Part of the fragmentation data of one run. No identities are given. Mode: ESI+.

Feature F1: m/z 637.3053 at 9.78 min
581.343 100
393.131 75
525.263 24
337.063 23
469.173 18
413.124 9
449.280 6
363.316 6
619.541 4
371.288 4
307.227 3

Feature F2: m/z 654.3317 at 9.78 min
637.307 100
598.224 33
542.161 16
597.218 6
541.159 6
410.067 5
409.064 4
393.092 4
525.181 3

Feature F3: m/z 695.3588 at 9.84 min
565.386 100
677.500 70
637.338 69
635.256 57
363.210 30
349.229 30
659.511 29
676.634 28
451.279 28
607.556 26
409.251 26
505.467 25
649.606 24
581.416 24
421.306 24
423.148 23
309.133 23
507.338 21
419.378 21
509.342 21
493.183 20
606.859 20
277.125 20
361.234 20
293.154 19
665.596 19
321.156 19
339.168 18

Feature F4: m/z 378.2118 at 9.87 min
360.299 100
361.309 61
99.102 55
97.077 45
248.180 37
115.146 37
113.055 34
141.112 32
101.084 30
123.098 28
359.366 28
343.215 26
157.113 25
111.053 18
108.986 14
332.380 13
159.139 13
303.203 11
318.144 11
311.298 10
231.137 10
334.348 10
137.131 10
179.120 10
195.203 9
322.235 9
153.126 9
319.295 8

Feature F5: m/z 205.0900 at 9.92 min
149.055 100
187.143 53
177.205 35
159.130 11
135.134 11
144.987 9
121.143 7
163.958 7

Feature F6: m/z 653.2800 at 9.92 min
597.220 100
653.283 75
541.158 36
329.098 10
409.064 7
369.183 5
385.160 4

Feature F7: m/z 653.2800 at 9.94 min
597.306 100
541.198 12
369.254 11

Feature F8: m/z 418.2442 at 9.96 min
401.304 100
109.102 98
123.117 90
123.081 83
331.299 66
149.134 53
242.124 47
97.065 46
317.221 45
363.165 45
359.171 44
320.374 43
129.955 42
188.878 42
363.135 38
245.218 37

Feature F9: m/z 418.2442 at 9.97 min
401.350 100
363.238 35
402.269 25
359.168 25
361.317 13
383.430 10
289.044 10
400.415 9
373.409 9
275.176 9
123.152 8
331.335 8
375.336 7
384.313 6
377.318 6
263.284 6
293.215 5
345.223 5
191.221 5
271.237 5
249.228 5
319.354 5
305.224 4
195.231 4
207.261 4
181.224 4
165.098 4
357.235 4

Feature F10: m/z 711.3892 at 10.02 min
653.426 100
369.151 18
652.681 13
693.298 7
581.303 4
447.317 4
651.471 3
597.398 3
694.406 3

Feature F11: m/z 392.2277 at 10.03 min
375.254 100
374.372 88
149.126 60
113.077 38
280.210 37
279.306 34
357.254 29
99.138 26
115.072 25
157.164 23
149.997 23
262.238 23
356.297 22
332.295 22
141.153 17
329.334 16
127.132 15
111.151 13
123.164 13
125.102 12
171.139 11
341.275 11
109.130 11
204.213 10
334.402 10
245.224 10
304.304 9
333.217 9

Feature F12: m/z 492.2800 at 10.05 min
474.376 100
475.216 75
473.399 69
362.217 49
457.334 34
432.309 29
123.083 24
483.979 20
429.429 19
157.117 16
431.312 15
113.066 14
445.415 11
141.157 10
456.375 10
403.454 10
111.110 10
434.316 10
169.161 9
425.245 9
319.225 9
345.327 8
137.067 8
286.338 8
447.377 8
115.148 7
248.152 7
109.043 7

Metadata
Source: Homo sapiens
MS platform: LTQ Orbitrap Velos
Study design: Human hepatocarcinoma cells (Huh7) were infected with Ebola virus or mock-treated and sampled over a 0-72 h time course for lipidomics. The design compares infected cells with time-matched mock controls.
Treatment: Ebola virus infection
Method: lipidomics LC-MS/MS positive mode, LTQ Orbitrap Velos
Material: hepatocarcinoma cell line cells
Time: 24 h
Extract: chloroform/methanol lipid phase (MPLEx)
Data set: Hepatocarcinoma cell line Lipidome response to Ebola (GNPS)
